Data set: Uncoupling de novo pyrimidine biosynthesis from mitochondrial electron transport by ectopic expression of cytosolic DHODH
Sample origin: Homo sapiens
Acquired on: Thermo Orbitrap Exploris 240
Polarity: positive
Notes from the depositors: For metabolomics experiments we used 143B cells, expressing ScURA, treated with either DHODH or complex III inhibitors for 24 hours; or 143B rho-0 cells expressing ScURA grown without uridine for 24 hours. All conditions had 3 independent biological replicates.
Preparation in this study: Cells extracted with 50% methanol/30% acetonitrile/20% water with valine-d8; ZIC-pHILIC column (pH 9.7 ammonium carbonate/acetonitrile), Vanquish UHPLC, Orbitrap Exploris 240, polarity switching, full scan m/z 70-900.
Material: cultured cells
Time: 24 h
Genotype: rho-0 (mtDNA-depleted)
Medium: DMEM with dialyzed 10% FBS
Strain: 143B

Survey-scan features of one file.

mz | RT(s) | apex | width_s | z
375.026 | 493 | 5.1e4 | 8 | -
582.211 | 494 | 3.1e5 | 9 | -
111.055 | 494 | 5.1e4 | 23 | -
161.096 | 494 | 4.9e4 | 122 | -
361.075 | 495 | 1.3e5 | 8 | -
248.161 | 495 | 7.7e4 | 11 | -
89.071 | 495 | 5.3e4 | 58 | -
337.018 | 495 | 5.2e4 | 9 | -
372.223 | 495 | 5.0e4 | 31 | -
336.140 | 496 | 3.0e5 | 10 | 1
358.122 | 496 | 2.6e5 | 10 | -
178.009 | 496 | 1.7e5 | 14 | -
293.084 | 496 | 1.6e5 | 11 | -
180.102 | 496 | 4.9e4 | 13 | -
230.991 | 496 | 2.5e5 | 12 | -
610.233 | 496 | 2.4e5 | 12 | -
187.001 | 496 | 1.6e5 | 13 | -
355.011 | 496 | 1.2e5 | 8 | -
302.064 | 496 | 1.1e5 | 9 | -
232.986 | 496 | 1.1e5 | 12 | -
399.158 | 496 | 1.0e5 | 15 | -
116.034 | 496 | 1.0e5 | 14 | -
357.008 | 496 | 8.1e4 | 7 | -
188.997 | 496 | 7.9e4 | 11 | -
251.097 | 496 | 7.2e4 | 13 | -
359.007 | 496 | 5.8e4 | 7 | -
414.164 | 496 | 5.2e4 | 9 | -
378.069 | 497 | 4.7e5 | 10 | 1
276.167 | 497 | 2.6e5 | 11 | -
402.144 | 497 | 1.8e5 | 13 | -
400.051 | 497 | 1.3e5 | 10 | -
324.046 | 497 | 6.4e4 | 16 | -
74.024 | 497 | 5.1e4 | 9 | -
298.097 | 498 | 4.5e5 | 12 | -
241.155 | 498 | 4.2e5 | 43 | -
172.116 | 498 | 3.1e5 | 38 | -
184.082 | 498 | 2.6e5 | 6 | -
306.181 | 498 | 2.3e5 | 37 | -
214.099 | 498 | 1.9e5 | 34 | -
213.095 | 498 | 1.8e5 | 37 | -
664.117 | 498 | 1.7e5 | 6 | -
358.164 | 498 | 1.6e5 | 4 | -
423.183 | 498 | 1.1e5 | 14 | -
373.031 | 498 | 1.0e5 | 12 | -
115.964 | 498 | 9.7e4 | 37 | -
228.196 | 498 | 8.7e4 | 348 | -
246.080 | 498 | 8.4e4 | 26 | -
178.123 | 498 | 8.2e4 | 50 | -
213.092 | 498 | 7.4e4 | 26 | -
158.986 | 498 | 7.1e4 | 21 | -
240.171 | 498 | 6.4e4 | 25 | -
401.195 | 498 | 5.9e4 | 12 | -
174.113 | 498 | 5.8e4 | 38 | -
158.165 | 498 | 5.8e4 | 33 | -
166.086 | 498 | 5.8e4 | 15 | -
192.159 | 498 | 5.4e4 | 91 | -
103.087 | 498 | 5.2e4 | 39 | -
197.129 | 498 | 5.0e4 | 133 | -
231.098 | 499 | 1.1e6 | 10 | 1
173.021 | 499 | 7.2e5 | 9 | -
489.115 | 499 | 2.1e5 | 9 | -
388.999 | 499 | 8.9e4 | 8 | -
383.960 | 499 | 7.6e4 | 6 | -
263.087 | 499 | 7.3e4 | 7 | -
354.123 | 499 | 7.3e4 | 12 | -
306.059 | 499 | 7.2e4 | 7 | -
406.091 | 499 | 6.6e4 | 9 | -
250.998 | 499 | 6.4e4 | 7 | -
344.984 | 499 | 5.9e4 | 9 | -
777.032 | 499 | 5.6e4 | 8 | -
272.980 | 499 | 5.3e4 | 8 | -
524.069 | 499 | 5.0e4 | 6 | -
250.094 | 500 | 5.2e5 | 15 | -
195.003 | 500 | 3.9e5 | 8 | -
216.985 | 500 | 2.4e5 | 10 | -
205.082 | 500 | 2.3e5 | 13 | -
442.186 | 500 | 1.0e5 | 10 | -
490.177 | 500 | 9.4e4 | 17 | -
323.002 | 500 | 8.0e4 | 9 | -
252.973 | 500 | 7.8e4 | 10 | -
367.017 | 500 | 7.5e4 | 7 | -
345.035 | 500 | 7.4e4 | 6 | -
841.534 | 500 | 7.2e4 | 7 | -
361.978 | 500 | 6.3e4 | 7 | -
476.161 | 501 | 1.4e5 | 12 | -
320.079 | 501 | 1.1e5 | 11 | -
99.786 | 501 | 7.5e4 | 14 | -
560.079 | 501 | 5.0e4 | 10 | -
576.194 | 503 | 2.2e5 | 18 | -
315.159 | 503 | 1.3e5 | 33 | -
275.135 | 503 | 1.3e5 | 8 | -
841.701 | 503 | 1.1e5 | 10 | -
112.087 | 503 | 7.1e4 | 39 | -
299.100 | 503 | 5.6e4 | 17 | -
388.181 | 504 | 1.1e5 | 13 | -
777.187 | 504 | 1.1e5 | 3 | -
841.618 | 504 | 7.0e4 | 11 | -
184.980 | 504 | 6.7e4 | 17 | -
329.973 | 504 | 5.7e4 | 7 | -
298.101 | 504 | 5.0e4 | 7 | -
276.119 | 505 | 5.5e5 | 11 | 1
381.080 | 505 | 3.0e5 | 16 | 1
285.119 | 505 | 1.8e5 | 15 | -
777.341 | 505 | 6.7e4 | 7 | -
346.064 | 505 | 6.5e4 | 7 | -
307.991 | 505 | 6.0e4 | 7 | -
225.168 | 505 | 5.3e4 | 280 | -
343.124 | 506 | 4.2e5 | 17 | 1
360.150 | 506 | 3.5e5 | 22 | 1
250.051 | 506 | 3.2e5 | 32 | -
325.113 | 506 | 2.3e5 | 19 | -
216.066 | 506 | 1.5e5 | 20 | -
212.088 | 506 | 1.4e5 | 22 | -
206.139 | 506 | 1.3e5 | 12 | -
212.100 | 506 | 1.2e5 | 19 | -
446.187 | 506 | 1.2e5 | 13 | -
707.222 | 506 | 9.8e4 | 12 | -
303.178 | 506 | 9.7e4 | 8 | -
842.036 | 506 | 9.4e4 | 10 | -
284.053 | 506 | 7.4e4 | 18 | -
282.119 | 506 | 6.3e4 | 17 | -
145.050 | 506 | 6.2e4 | 12 | -
89.107 | 506 | 5.9e4 | 32 | -
505.114 | 506 | 5.2e4 | 5 | -
162.998 | 507 | 2.6e5 | 10 | -
652.053 | 507 | 2.2e5 | 10 | 1
225.196 | 507 | 1.5e5 | 28 | -
198.007 | 507 | 1.1e5 | 14 | -
163.060 | 507 | 1.1e5 | 17 | -
422.036 | 507 | 7.7e4 | 12 | -
303.007 | 507 | 7.5e4 | 10 | -
95.060 | 507 | 5.3e4 | 40 | -
304.017 | 507 | 4.8e4 | 7 | -
625.116 | 508 | 2.5e5 | 9 | 1
187.071 | 508 | 2.2e5 | 7 | -
282.035 | 508 | 1.6e5 | 9 | -
193.008 | 508 | 1.5e5 | 10 | -
405.010 | 508 | 9.2e4 | 9 | -
257.007 | 508 | 8.2e4 | 11 | -
296.990 | 508 | 5.7e4 | 9 | -
275.008 | 508 | 5.4e4 | 7 | -
674.035 | 508 | 4.9e4 | 9 | -
630.071 | 509 | 6.8e5 | 10 | 1
260.053 | 509 | 4.9e5 | 9 | -
204.087 | 509 | 2.5e5 | 11 | -
184.069 | 509 | 2.0e5 | 9 | -
212.090 | 509 | 1.4e5 | 14 | -
241.031 | 509 | 1.1e5 | 10 | -
67.566 | 509 | 9.0e4 | 10 | -
172.097 | 509 | 6.3e4 | 25 | -
324.059 | 510 | 1.4e5 | 10 | -
212.043 | 510 | 6.7e4 | 7 | -
527.996 | 510 | 6.6e4 | 11 | -
257.042 | 510 | 6.2e4 | 10 | -
568.033 | 510 | 5.5e4 | 8 | -
175.133 | 510 | 5.0e4 | 16 | -
615.155 | 511 | 2.9e5 | 10 | 1
191.066 | 511 | 1.5e5 | 7 | -
637.137 | 511 | 7.7e4 | 11 | -
347.168 | 511 | 6.4e4 | 9 | -
687.083 | 511 | 5.9e4 | 4 | -
186.078 | 511 | 1.5e5 | 9 | -
611.103 | 511 | 1.0e5 | 12 | -
760.586 | 511 | 9.2e4 | 34 | -
584.010 | 511 | 8.2e4 | 6 | -
777.341 | 511 | 6.4e4 | 11 | -
470.144 | 511 | 5.5e4 | 8 | -
183.102 | 511 | 4.9e4 | 112 | -
855.067 | 512 | 2.8e5 | 7 | 1
262.103 | 512 | 2.5e5 | 13 | 1
506.014 | 512 | 1.5e5 | 11 | -
519.179 | 512 | 1.3e5 | 13 | -
191.111 | 512 | 1.2e5 | 29 | -
877.049 | 512 | 1.2e5 | 8 | 1
465.993 | 512 | 9.7e4 | 12 | -
259.129 | 512 | 7.3e4 | 7 | -
299.121 | 513 | 1.7e5 | 11 | -
639.125 | 513 | 1.1e5 | 14 | -
604.001 | 513 | 1.1e5 | 10 | -
841.952 | 513 | 1.0e5 | 12 | -
122.081 | 513 | 8.7e4 | 31 | -
625.983 | 513 | 8.7e4 | 12 | -
704.169 | 513 | 7.8e4 | 6 | -
735.121 | 513 | 6.2e4 | 9 | -
488.004 | 513 | 5.3e4 | 16 | -
472.001 | 514 | 4.8e5 | 12 | 1
841.869 | 514 | 9.9e4 | 9 | -
468.017 | 514 | 7.1e4 | 11 | -
633.085 | 514 | 5.8e4 | 14 | -
235.093 | 515 | 2.9e5 | 10 | -
491.033 | 515 | 8.8e4 | 11 | -
841.784 | 515 | 8.3e4 | 8 | -
342.203 | 515 | 6.4e4 | 21 | -
493.983 | 515 | 5.7e4 | 9 | -
777.264 | 515 | 4.9e4 | 20 | -
262.151 | 516 | 2.8e5 | 8 | -
279.686 | 516 | 1.2e5 | 15 | 2
123.040 | 516 | 1.0e5 | 33 | -
257.074 | 516 | 5.6e4 | 7 | -
331.002 | 516 | 5.6e4 | 105 | -
234.145 | 517 | 1.1e5 | 8 | -
156.981 | 517 | 9.1e4 | 37 | -
339.264 | 517 | 7.6e4 | 37 | -
289.162 | 518 | 1.8e5 | 8 | -
261.156 | 518 | 1.6e5 | 7 | -
275.171 | 518 | 1.3e5 | 18 | -
217.082 | 518 | 1.1e5 | 9 | -
146.165 | 519 | 8.8e5 | 6 | 1
190.993 | 519 | 4.0e5 | 7 | -
261.121 | 519 | 1.8e5 | 20 | -
284.197 | 519 | 1.5e5 | 31 | -
271.104 | 519 | 1.5e5 | 10 | -
204.134 | 519 | 1.4e5 | 7 | -
97.991 | 519 | 1.3e5 | 37 | -
220.935 | 519 | 1.1e5 | 12 | -
212.975 | 519 | 6.9e4 | 5 | -
358.996 | 519 | 5.4e4 | 4 | -
232.140 | 520 | 2.9e5 | 6 | -
156.991 | 520 | 1.7e5 | 43 | -
184.076 | 520 | 1.3e5 | 5 | -
730.238 | 520 | 7.6e4 | 7 | -
156.077 | 520 | 7.6e4 | 14 | -
128.954 | 520 | 6.6e4 | 8 | -
164.930 | 521 | 7.9e4 | 6 | -
310.952 | 521 | 6.2e4 | 5 | -
569.978 | 521 | 5.9e4 | 10 | -
218.984 | 522 | 8.5e4 | 37 | -
237.955 | 522 | 5.0e4 | 38 | -
142.948 | 523 | 2.7e5 | 8 | -
262.907 | 523 | 2.3e5 | 6 | -
380.858 | 523 | 1.7e5 | 4 | -
275.935 | 523 | 9.8e4 | 18 | -
349.055 | 523 | 7.1e4 | 9 | -
164.008 | 523 | 5.9e4 | 8 | -
240.925 | 524 | 1.8e5 | 6 | -
142.026 | 524 | 1.2e5 | 9 | -
338.902 | 524 | 9.4e4 | 6 | -
253.008 | 524 | 6.8e4 | 7 | -
436.879 | 524 | 6.7e4 | 4 | -
460.825 | 525 | 3.6e5 | 7 | -
221.077 | 525 | 1.9e5 | 9 | -
357.056 | 525 | 1.8e5 | 13 | -
654.771 | 525 | 1.2e5 | 23 | -
578.776 | 525 | 1.1e5 | 24 | -
476.799 | 525 | 4.9e4 | 25 | -
176.971 | 526 | 8.1e5 | 5 | -
514.838 | 526 | 1.7e5 | 20 | -
204.087 | 526 | 1.1e5 | 9 | -
290.146 | 526 | 1.0e5 | 13 | -
248.088 | 526 | 1.0e5 | 9 | -
531.864 | 526 | 9.2e4 | 20 | -
454.817 | 526 | 8.9e4 | 21 | -
353.921 | 526 | 1.4e5 | 25 | -
476.827 | 526 | 1.1e5 | 15 | -
336.894 | 527 | 8.6e5 | 22 | -
433.887 | 527 | 7.3e5 | 17 | -
492.008 | 527 | 1.5e5 | 8 | -
573.820 | 527 | 1.4e5 | 14 | -
395.877 | 527 | 6.3e4 | 13 | -
98.984 | 528 | 8.0e5 | 5 | -
136.062 | 528 | 3.6e5 | 11 | -
658.742 | 528 | 1.9e5 | 15 | -
392.915 | 528 | 1.9e5 | 13 | -
556.794 | 528 | 1.5e5 | 14 | -
357.934 | 528 | 1.3e5 | 26 | -
418.865 | 528 | 1.2e5 | 16 | -
262.140 | 528 | 1.1e5 | 14 | -
418.857 | 528 | 1.1e5 | 14 | -
188.958 | 528 | 8.1e4 | 12 | -
190.957 | 528 | 7.9e4 | 14 | -
338.076 | 529 | 1.7e5 | 8 | -
490.892 | 529 | 1.0e5 | 13 | -
373.912 | 529 | 9.1e4 | 30 | -
841.617 | 529 | 7.3e4 | 23 | -
213.988 | 529 | 6.1e4 | 12 | -
720.366 | 529 | 6.1e4 | 8 | -
719.936 | 529 | 6.1e4 | 11 | -
720.080 | 529 | 5.6e4 | 15 | -
618.074 | 530 | 9.1e5 | 39 | -
617.823 | 530 | 6.7e5 | 39 | -
653.787 | 530 | 1.5e5 | 12 | -
332.885 | 530 | 9.8e4 | 30 | -
636.760 | 530 | 8.6e4 | 11 | -
203.007 | 530 | 8.2e4 | 14 | -
304.162 | 530 | 7.9e4 | 10 | -
413.897 | 530 | 7.0e4 | 24 | -
196.961 | 531 | 4.8e5 | 13 | -
618.450 | 531 | 2.2e5 | 38 | -
417.860 | 531 | 1.8e5 | 16 | -
316.904 | 531 | 1.6e5 | 25 | -
507.918 | 531 | 1.1e5 | 13 | -
720.223 | 531 | 8.5e4 | 11 | -
400.901 | 531 | 8.0e4 | 12 | -
605.896 | 531 | 7.4e4 | 11 | -
588.869 | 531 | 7.3e4 | 13 | -
712.008 | 531 | 7.1e4 | 9 | -
116.011 | 532 | 2.2e5 | 13 | -
193.998 | 532 | 1.6e5 | 24 | -
294.938 | 532 | 1.4e5 | 13 | -
409.942 | 532 | 1.1e5 | 12 | -
311.965 | 532 | 9.5e4 | 12 | -
236.957 | 532 | 8.5e4 | 33 | -
830.592 | 532 | 8.3e4 | 5 | -
711.936 | 532 | 7.4e4 | 8 | -
268.103 | 532 | 5.6e4 | 19 | -
711.864 | 532 | 4.9e4 | 8 | -
630.321 | 532 | 4.9e4 | 6 | -
205.082 | 533 | 2.8e5 | 10 | -
415.885 | 533 | 6.1e4 | 25 | -
617.949 | 534 | 9.1e5 | 36 | -
391.884 | 534 | 9.8e4 | 28 | -
712.079 | 534 | 7.8e4 | 10 | -
295.903 | 534 | 5.4e4 | 28 | -
293.907 | 535 | 1.3e5 | 29 | -
294.905 | 535 | 8.3e4 | 25 | -
141.983 | 535 | 7.6e4 | 13 | -
439.842 | 535 | 7.5e4 | 22 | -
618.199 | 536 | 6.3e5 | 36 | -
276.155 | 536 | 1.6e5 | 9 | -
139.988 | 536 | 1.5e5 | 13 | -
448.835 | 536 | 1.5e5 | 26 | -
528.839 | 536 | 1.4e5 | 26 | -
335.932 | 536 | 7.6e4 | 27 | -
546.812 | 536 | 6.9e4 | 24 | -
334.934 | 536 | 5.2e4 | 26 | -
350.858 | 536 | 5.0e4 | 28 | -
376.971 | 537 | 8.0e5 | 13 | 1
278.994 | 537 | 6.9e5 | 13 | 1
618.575 | 537 | 1.3e5 | 31 | -
109.028 | 537 | 1.1e5 | 8 | -
694.848 | 537 | 1.1e5 | 11 | -
333.931 | 537 | 6.7e4 | 26 | -
450.830 | 537 | 6.4e4 | 26 | -
274.948 | 537 | 4.9e4 | 21 | -
474.948 | 538 | 7.2e5 | 11 | 1
705.940 | 538 | 4.5e5 | 32 | 1
414.884 | 538 | 4.1e5 | 26 | -
706.370 | 538 | 4.0e5 | 37 | -
430.862 | 538 | 3.7e5 | 27 | -
320.021 | 538 | 2.2e5 | 13 | -
400.949 | 538 | 1.2e5 | 12 | -
218.943 | 538 | 1.1e5 | 24 | -
414.897 | 538 | 1.1e5 | 18 | -
120.966 | 538 | 9.5e4 | 24 | -
766.700 | 538 | 9.3e4 | 11 | -
392.882 | 538 | 7.4e4 | 26 | -
618.700 | 538 | 7.2e4 | 25 | -
696.843 | 538 | 5.6e4 | 9 | -
427.095 | 539 | 1.1e5 | 13 | -
160.043 | 539 | 9.8e4 | 14 | -
322.017 | 539 | 9.0e4 | 12 | -
454.959 | 539 | 7.1e4 | 13 | -
536.820 | 539 | 6.7e4 | 15 | -
830.425 | 539 | 5.0e4 | 16 | -
90.091 | 540 | 2.8e5 | 17 | -
398.953 | 540 | 2.6e5 | 12 | -
245.057 | 540 | 9.2e4 | 12 | -
766.623 | 540 | 7.7e4 | 8 | -
447.068 | 540 | 7.0e4 | 7 | -
767.008 | 541 | 6.0e4 | 6 | -
830.508 | 541 | 5.2e4 | 24 | -
498.926 | 541 | 5.1e4 | 10 | -
595.062 | 541 | 4.9e4 | 7 | -
191.066 | 542 | 7.0e5 | 9 | 1
358.876 | 542 | 2.6e5 | 17 | -
706.799 | 542 | 1.1e5 | 24 | -
496.930 | 542 | 9.7e4 | 13 | -
258.663 | 542 | 1.4e5 | 15 | 2
213.048 | 542 | 1.3e5 | 9 | -
338.886 | 542 | 1.1e5 | 30 | -
243.074 | 542 | 6.4e4 | 8 | -
436.866 | 543 | 1.2e5 | 19 | -
394.895 | 543 | 7.6e4 | 28 | -
482.807 | 543 | 5.1e4 | 15 | -
338.902 | 544 | 1.2e5 | 14 | -
225.016 | 544 | 5.1e4 | 12 | -
198.953 | 545 | 4.8e5 | 19 | -
283.019 | 545 | 4.5e5 | 15 | 1
243.027 | 545 | 4.0e5 | 10 | 1
142.948 | 545 | 3.0e5 | 19 | -
261.037 | 545 | 2.4e5 | 8 | -
418.853 | 545 | 5.5e4 | 10 | -
648.798 | 545 | 5.0e4 | 14 | -
273.037 | 546 | 3.5e5 | 12 | 1
240.925 | 546 | 2.5e5 | 17 | -
219.005 | 546 | 2.1e5 | 8 | -
237.016 | 546 | 1.1e5 | 8 | -
318.912 | 546 | 6.1e4 | 13 | -
550.821 | 546 | 6.0e4 | 14 | -
470.817 | 546 | 5.6e4 | 16 | -
414.865 | 546 | 5.5e4 | 15 | -
416.874 | 546 | 5.3e4 | 19 | -
402.978 | 546 | 5.0e4 | 11 | -
313.030 | 547 | 3.0e5 | 9 | -
220.935 | 547 | 1.2e5 | 15 | -
330.073 | 547 | 1.2e5 | 16 | -
452.844 | 547 | 1.0e5 | 18 | -
594.936 | 547 | 6.2e4 | 37 | -
830.758 | 547 | 4.9e4 | 7 | -
380.858 | 548 | 1.2e5 | 12 | -
